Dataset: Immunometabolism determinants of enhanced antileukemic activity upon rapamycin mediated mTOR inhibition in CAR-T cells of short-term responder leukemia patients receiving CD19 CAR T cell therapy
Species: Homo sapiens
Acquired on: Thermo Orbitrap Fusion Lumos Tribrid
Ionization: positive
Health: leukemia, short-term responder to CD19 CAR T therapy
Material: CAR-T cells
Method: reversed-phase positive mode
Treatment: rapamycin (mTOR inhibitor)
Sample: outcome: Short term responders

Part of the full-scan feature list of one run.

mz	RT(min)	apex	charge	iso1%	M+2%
225.043	0.05	7.3e5	-	-	-
114.971	0.06	1.8e6	-	-	-
186.981	0.06	1.6e6	-	-	-
140.996	0.06	1.0e6	-	-	-
241.884	0.06	9.8e5	-	-	-
145.954	0.06	9.0e5	1	9	-
303.884	0.06	5.3e5	-	-	-
163.965	0.06	5.1e5	-	-	-
101.096	0.06	5.1e5	-	-	-
155.975	0.06	5.0e5	-	-	-
146.961	0.06	5.0e5	-	-	-
213.923	0.06	4.8e5	-	-	-
201.008	0.06	4.6e5	-	-	-
129.959	0.06	4.6e5	-	-	-
142.991	0.06	3.9e5	-	-	-
258.886	0.06	3.4e5	-	-	-
259.894	0.06	3.2e5	-	-	-
119.014	0.06	3.0e5	-	-	-
145.930	0.06	2.9e5	-	-	-
208.944	0.06	2.8e5	-	-	-
155.003	0.06	2.8e5	-	-	-
200.972	0.07	1.8e6	-	-	-
223.989	0.07	1.7e6	-	-	-
131.974	0.07	1.5e6	-	-	-
287.889	0.07	1.5e6	-	-	-
156.966	0.07	1.3e6	-	-	-
154.967	0.07	1.3e6	-	-	-
172.977	0.07	1.2e6	-	-	-
304.892	0.07	1.0e6	-	-	-
176.972	0.07	1.0e6	-	-	-
126.972	0.07	9.9e5	-	-	-
142.959	0.07	9.6e5	-	-	-
163.940	0.07	9.0e5	-	-	-
118.086	0.07	8.9e5	-	-	-
118.943	0.07	8.5e5	-	-	-
195.993	0.07	8.4e5	-	-	-
135.945	0.07	8.1e5	-	-	-
276.897	0.07	7.8e5	-	-	-
131.930	0.07	7.3e5	-	-	-
180.990	0.07	6.9e5	-	-	-
148.977	0.07	6.7e5	-	-	-
114.964	0.07	6.5e5	1	13	-
282.910	0.07	5.8e5	-	-	-
184.961	0.07	5.7e5	-	-	-
199.988	0.07	5.3e5	-	-	-
147.113	0.07	5.2e5	-	-	-
193.930	0.07	4.6e5	-	-	-
142.967	0.07	4.6e5	-	-	-
157.974	0.07	4.0e5	-	-	-
178.991	0.07	3.5e5	-	-	-
264.873	0.07	3.3e5	-	-	-
125.964	0.07	3.1e5	-	-	-
149.940	0.07	3.0e5	-	-	-
204.967	0.07	2.9e5	-	-	-
167.977	0.08	1.0e6	-	-	-
165.983	0.08	9.1e5	-	-	-
171.993	0.08	4.6e5	-	-	-
153.127	0.09	1.1e6	-	-	-
154.990	0.10	1.9e6	-	-	-
169.977	0.10	9.5e5	-	-	-
172.956	0.10	8.6e5	-	-	-
137.987	0.10	7.2e5	-	-	-
190.993	0.10	5.6e5	-	-	-
123.080	0.10	4.2e5	-	-	-
144.982	0.10	4.2e5	-	-	-
140.982	0.10	3.6e5	-	-	-
116.966	0.11	6.0e5	-	-	-
125.986	0.12	6.6e5	-	-	-
140.982	0.14	3.3e5	-	-	-
136.022	0.16	3.2e5	-	-	-
125.986	0.18	6.5e5	-	-	-
141.091	0.18	4.3e5	1	10	-
139.112	0.18	3.3e5	-	-	-
116.966	0.21	5.7e5	-	-	-
122.096	0.21	3.8e5	-	-	-
111.080	0.21	2.8e5	-	-	-
115.964	0.25	3.5e5	-	-	-
169.086	0.25	6.9e5	-	-	-
139.963	0.26	5.7e5	-	-	-
123.080	0.26	5.6e5	-	-	-
137.132	0.26	4.9e5	-	-	-
125.986	0.27	7.5e5	-	-	-
139.075	0.28	4.0e5	-	-	-
153.091	0.28	3.4e5	-	-	-
130.008	0.30	3.2e5	-	-	-
114.971	0.32	5.9e5	-	-	-
116.966	0.32	5.7e5	-	-	-
125.986	0.34	8.1e5	-	-	-
116.966	0.36	5.7e5	-	-	-
123.080	0.38	6.0e5	-	-	-
128.951	0.39	1.8e6	-	-	-
125.986	0.39	7.9e5	-	-	-
114.971	0.40	5.6e5	-	-	-
118.086	0.41	1.4e6	-	-	-
137.132	0.41	4.4e5	-	-	-
140.982	0.41	3.8e5	-	-	-
122.096	0.43	4.5e5	-	-	-
138.986	0.52	4.8e5	-	-	-
135.945	0.52	4.2e5	-	-	-
128.019	0.52	3.3e5	-	-	-
144.982	0.55	5.4e5	-	-	-
122.096	0.55	4.3e5	-	-	-
135.945	0.60	4.1e5	-	-	-
118.086	0.61	1.4e6	-	-	-
116.966	0.62	6.4e5	-	-	-
140.982	0.65	3.6e5	-	-	-
128.019	0.66	3.5e5	-	-	-
171.149	0.67	3.5e5	-	-	-
195.123	0.70	4.6e5	-	-	-
329.005	0.72	5.0e5	-	-	-
128.019	0.72	4.2e5	-	-	-
217.960	0.72	3.3e5	-	-	-
118.943	0.74	4.7e5	-	-	-
135.945	0.75	9.1e5	-	-	-
114.971	0.75	5.1e5	-	-	-
122.096	0.77	3.7e5	-	-	-
128.951	0.81	1.2e6	-	-	-
116.966	0.81	1.1e6	-	-	-
110.009	0.81	3.6e5	-	-	-
149.045	0.81	2.7e5	-	-	-
118.943	0.82	8.3e5	-	-	-
213.923	0.83	3.1e5	-	-	-
130.017	0.84	4.1e5	-	-	-
107.950	0.84	3.7e5	-	-	-
105.003	0.84	3.3e5	-	-	-
116.966	0.85	1.3e6	-	-	-
152.047	0.85	5.1e5	-	-	-
132.998	0.85	4.8e5	-	-	-
373.081	0.85	4.2e5	-	-	-
129.020	0.86	1.6e6	-	-	-
100.024	0.86	6.5e5	-	-	-
327.008	0.86	5.1e5	-	-	-
224.063	0.86	3.2e5	-	-	-
136.953	0.86	2.8e5	-	-	-
118.086	0.87	1.2e6	-	-	-
118.943	0.87	9.0e5	-	-	-
123.080	0.87	5.8e5	-	-	-
106.004	0.87	4.8e5	-	-	-
107.001	0.87	4.4e5	-	-	-
144.961	0.87	3.7e5	-	-	-
139.075	0.87	3.0e5	-	-	-
102.970	0.88	1.1e6	-	-	-
137.132	0.88	5.4e5	-	-	-
389.112	0.88	5.1e5	-	-	-
134.996	0.88	4.1e5	-	-	-
143.997	0.90	8.8e5	-	-	-
123.040	0.91	5.6e5	1	13	-
133.999	0.91	5.1e5	-	-	-
232.923	0.91	3.0e5	-	-	-
218.984	0.92	1.6e6	1	22	22
152.036	0.92	1.6e6	1	10	6
100.024	0.92	1.5e6	1	13	14
200.973	0.92	1.4e6	1	22	23
242.000	0.92	1.3e6	1	22	28
146.030	0.92	1.2e6	1	14	17
158.003	0.92	9.8e5	-	-	-
223.989	0.92	9.5e5	1	20	26
114.988	0.92	6.8e5	1	12	16
130.008	0.92	4.4e5	-	-	-
249.926	0.92	4.0e5	1	20	24
263.947	0.92	3.8e5	1	27	-
120.981	0.92	3.8e5	-	-	-
255.939	0.92	3.6e5	1	20	-
244.947	0.92	3.4e5	-	-	-
239.967	0.92	3.4e5	-	-	-
169.046	0.92	3.1e5	-	-	-
240.931	0.92	3.1e5	-	-	-
157.015	0.92	3.0e5	-	-	-
286.958	0.92	2.8e5	-	-	-
102.970	0.93	1.7e6	-	-	-
135.945	0.93	1.7e6	-	-	-
163.940	0.93	1.4e6	-	-	-
245.230	0.93	8.3e5	1	15	-
106.004	0.93	7.8e5	-	-	-
216.951	0.93	6.5e5	1	15	13
107.950	0.93	3.9e5	-	-	-
167.013	0.93	3.9e5	-	-	-
142.035	0.93	3.2e5	-	-	-
140.982	0.93	3.1e5	-	-	-
149.953	0.93	3.1e5	-	-	-
285.010	0.93	2.7e5	-	-	-
131.118	0.94	8.2e5	-	-	-
227.219	0.94	2.9e5	-	-	-
251.160	0.96	1.0e6	-	-	-
274.140	0.96	3.7e5	-	-	-
147.113	0.97	4.3e5	-	-	-
386.925	0.97	3.5e5	-	-	-
204.957	0.98	1.9e6	1	15	16
340.932	0.98	1.9e6	-	-	-
612.882	0.98	1.6e6	1	21	-
476.907	0.98	1.6e6	-	-	-
544.894	0.98	1.5e6	1	23	-
288.922	0.98	1.5e6	-	-	-
140.068	0.98	9.3e5	-	-	-
220.935	0.98	7.8e5	-	-	-
356.909	0.98	7.3e5	-	-	-
244.915	0.98	2.9e5	-	-	-
680.869	0.99	1.4e6	-	-	-
748.856	0.99	1.4e6	-	-	-
816.844	0.99	1.3e6	-	-	-
884.831	0.99	1.1e6	-	-	-
424.896	0.99	9.0e5	-	-	-
657.873	0.99	8.0e5	-	-	-
696.846	0.99	7.2e5	1	61	-
253.910	0.99	7.2e5	-	-	-
492.884	0.99	7.1e5	-	-	-
764.833	0.99	7.0e5	-	-	-
691.866	0.99	7.0e5	-	-	-
725.860	0.99	6.9e5	-	-	-
903.815	0.99	6.5e5	-	-	-
759.854	0.99	6.5e5	-	-	-
631.867	0.99	6.4e5	-	-	-
827.841	0.99	6.4e5	-	-	-
699.854	0.99	6.4e5	-	-	-
304.895	0.99	6.3e5	-	-	-
589.886	0.99	5.7e5	-	-	-
623.879	0.99	5.6e5	-	-	-
628.859	0.99	5.4e5	-	-	-
1039.790	0.99	5.0e5	-	-	-
733.847	0.99	4.3e5	-	-	-
372.882	0.99	4.1e5	-	-	-
629.862	0.99	4.0e5	-	-	-
236.907	0.99	3.0e5	-	-	-
349.892	0.99	2.7e5	-	-	-
952.819	1.00	7.0e5	-	-	-
832.820	1.00	6.7e5	1	55	-
560.871	1.00	5.9e5	-	-	-
861.835	1.00	5.7e5	-	-	-
869.823	1.00	5.7e5	-	-	-
835.828	1.00	5.6e5	-	-	-
895.827	1.00	5.3e5	-	-	-
673.847	1.00	4.4e5	-	-	-
597.873	1.00	4.0e5	-	-	-
576.844	1.00	3.4e5	-	-	-
997.809	1.01	1.0e6	-	-	-
1065.795	1.01	7.7e5	-	-	-
971.803	1.01	7.0e5	-	-	-
801.835	1.01	6.0e5	-	-	-
1133.782	1.01	6.0e5	-	-	-
767.842	1.01	5.8e5	-	-	-
440.870	1.01	4.8e5	-	-	-
907.160	1.01	4.8e5	-	-	-
1088.792	1.01	4.4e5	-	-	-
707.842	1.01	4.4e5	-	-	-
969.797	1.01	4.3e5	-	-	-
1005.795	1.01	4.0e5	-	-	-
741.834	1.01	3.4e5	-	-	-
267.121	1.01	3.4e5	-	-	-
995.803	1.01	2.8e5	-	-	-
1139.109	1.02	8.9e5	-	-	-
1003.134	1.02	8.7e5	-	-	-
929.822	1.02	7.5e5	-	-	-
1156.445	1.02	5.2e5	-	-	-
1093.449	1.03	1.8e6	-	-	-
1382.733	1.03	1.1e6	-	-	-
1416.725	1.03	9.3e5	-	-	-
1229.423	1.03	8.9e5	-	-	-
1054.116	1.03	7.9e5	-	-	-
1156.110	1.03	7.8e5	-	-	-
1325.398	1.03	7.4e5	-	-	-
178.287	1.03	7.2e5	-	-	-
1274.748	1.03	7.1e5	-	-	-
1088.459	1.03	7.1e5	-	-	-
292.924	1.03	6.2e5	-	-	-
1450.723	1.03	5.9e5	-	-	-
1212.419	1.03	5.4e5	-	-	-
216.923	1.03	4.5e5	-	-	-
1076.111	1.04	1.9e6	-	-	-
1145.282	1.04	1.7e6	-	-	-
1356.728	1.04	1.6e6	-	-	-
1179.276	1.04	1.6e6	-	-	-
1138.773	1.04	1.6e6	-	-	-
1093.776	1.04	1.5e6	-	-	-
952.150	1.04	1.5e6	-	-	-
1020.137	1.04	1.3e6	-	-	-
1048.458	1.04	1.2e6	-	-	-
1281.256	1.04	1.1e6	-	-	-
1071.122	1.04	1.1e6	-	-	-
1150.091	1.04	1.1e6	-	-	-
929.488	1.04	1.0e6	-	-	-
1213.269	1.04	1.0e6	-	-	-
1048.792	1.04	9.6e5	-	-	-
1206.761	1.04	9.3e5	-	-	-
1247.264	1.04	9.2e5	-	-	-
980.805	1.04	8.4e5	-	-	-
1255.249	1.04	7.9e5	2	94	-
1162.104	1.04	7.8e5	-	-	-
149.618	1.04	7.4e5	-	-	-
1133.448	1.04	6.7e5	-	-	-
1043.134	1.04	6.4e5	-	-	-
1343.071	1.04	5.7e5	-	-	-
1184.766	1.04	5.2e5	-	-	-
1296.727	1.05	1.8e6	1	51	-
1161.435	1.05	1.7e6	-	-	-
1111.289	1.05	1.7e6	2	103	-
1322.735	1.05	1.6e6	-	-	-
1051.289	1.05	1.6e6	2	93	-
985.462	1.05	1.5e6	-	-	-
1166.761	1.05	1.5e6	-	-	-
1184.098	1.05	1.4e6	-	-	-
1212.085	1.05	1.4e6	-	-	-
1398.708	1.05	1.3e6	-	-	-
1132.086	1.05	1.3e6	-	-	-
1187.262	1.05	1.2e6	2	109	-
1065.462	1.05	1.2e6	-	-	-
575.377	1.05	1.2e6	-	-	-
1031.121	1.05	1.1e6	-	-	-
1121.770	1.05	1.1e6	-	-	-
934.813	1.05	1.0e6	-	-	-
1031.454	1.05	1.0e6	-	-	-
1221.257	1.05	9.6e5	2	84	-
1195.249	1.05	9.5e5	2	119	-
1167.095	1.05	9.4e5	-	-	-
1280.075	1.05	9.0e5	-	-	-
1104.433	1.05	8.4e5	3	117	-
1234.748	1.05	8.3e5	-	-	-
1370.723	1.05	8.3e5	-	-	-
181.084	1.05	8.1e5	-	-	-
1258.078	1.05	8.0e5	-	-	-
1003.467	1.05	8.0e5	-	-	-
1026.130	1.05	8.0e5	-	-	-
1315.249	1.05	7.8e5	-	-	-
1289.244	1.05	7.7e5	-	-	-
1302.736	1.05	7.6e5	-	-	-
1466.697	1.05	7.4e5	-	-	-
1116.446	1.05	6.9e5	3	119	-
1320.072	1.05	6.9e5	-	-	-
1240.073	1.05	6.9e5	-	-	-
1071.456	1.05	6.1e5	-	-	-
1178.078	1.05	6.1e5	-	-	-
1184.432	1.05	5.8e5	-	-	-
1330.723	1.05	1.9e6	1	60	-
821.321	1.05	1.9e6	2	90	-
1053.449	1.05	1.8e6	-	-	-
1116.112	1.05	1.8e6	-	-	-
1002.799	1.05	1.7e6	-	-	-
889.307	1.05	1.7e6	2	102	-
923.301	1.05	1.7e6	2	154	-
1153.269	1.05	1.7e6	-	-	-
1189.423	1.05	1.6e6	-	-	-
1036.111	1.05	1.6e6	-	-	-
1013.450	1.05	1.6e6	-	-	-
1030.787	1.05	1.6e6	-	-	-
1144.098	1.05	1.5e6	-	-	-
1168.742	1.05	1.5e6	-	-	-
1048.125	1.05	1.5e6	-	-	-
991.288	1.05	1.4e6	2	157	-
567.390	1.05	1.4e6	-	-	-
1104.099	1.05	1.4e6	-	-	-
957.475	1.05	1.3e6	3	139	-
235.057	1.05	1.2e6	-	-	-
1348.738	1.05	1.2e6	-	-	-
1081.436	1.05	1.1e6	-	-	-
980.472	1.05	1.1e6	-	-	-
1364.713	1.05	1.1e6	1	70	-
1308.061	1.05	1.0e6	-	-	-
1053.783	1.05	1.0e6	-	-	-
1323.238	1.05	9.9e5	-	-	-
1122.104	1.05	9.9e5	-	-	-
1099.442	1.05	9.8e5	-	-	-
1127.094	1.05	9.7e5	-	-	-
1144.432	1.05	9.7e5	-	-	-
1076.445	1.05	9.6e5	-	-	-
217.105	1.05	8.2e5	-	-	-
912.150	1.05	8.2e5	-	-	-
1257.411	1.05	8.2e5	-	-	-
1008.458	1.05	8.0e5	-	-	-
884.163	1.05	8.0e5	-	-	-
1304.717	1.05	7.8e5	-	-	-
1189.756	1.05	7.6e5	3	138	-
1161.256	1.05	7.6e5	2	156	-
1127.428	1.05	7.5e5	3	245	-
985.796	1.05	7.4e5	3	145	-
100.758	1.05	6.2e5	-	-	-
540.883	1.06	1.8e6	-	-	-
719.339	1.06	1.8e6	-	-	-
753.333	1.06	1.7e6	2	127	-
957.295	1.06	1.7e6	2	105	-
1228.740	1.06	1.7e6	-	-	-
685.346	1.06	1.7e6	2	132	-
106.951	1.06	1.6e6	-	-	-
1100.754	1.06	1.6e6	-	-	-
617.358	1.06	1.4e6	-	-	-
693.333	1.06	1.3e6	-	-	-
1059.275	1.06	1.3e6	2	135	-
1013.784	1.06	1.2e6	-	-	-
1025.282	1.06	1.2e6	2	168	-
548.869	1.06	1.1e6	-	-	-
1134.748	1.06	1.0e6	-	-	-
1093.268	1.06	9.8e5	-	-	-
1172.085	1.06	9.0e5	-	-	-
795.314	1.06	8.5e5	2	117	-
1036.446	1.06	8.5e5	-	-	-
1086.763	1.06	8.2e5	-	-	-
1059.107	1.06	6.8e5	-	-	-
173.078	1.06	6.7e5	-	-	-
1032.767	1.07	1.9e6	-	-	-
998.774	1.07	1.9e6	-	-	-
122.924	1.07	1.6e6	-	-	-
651.352	1.07	1.4e6	-	-	-
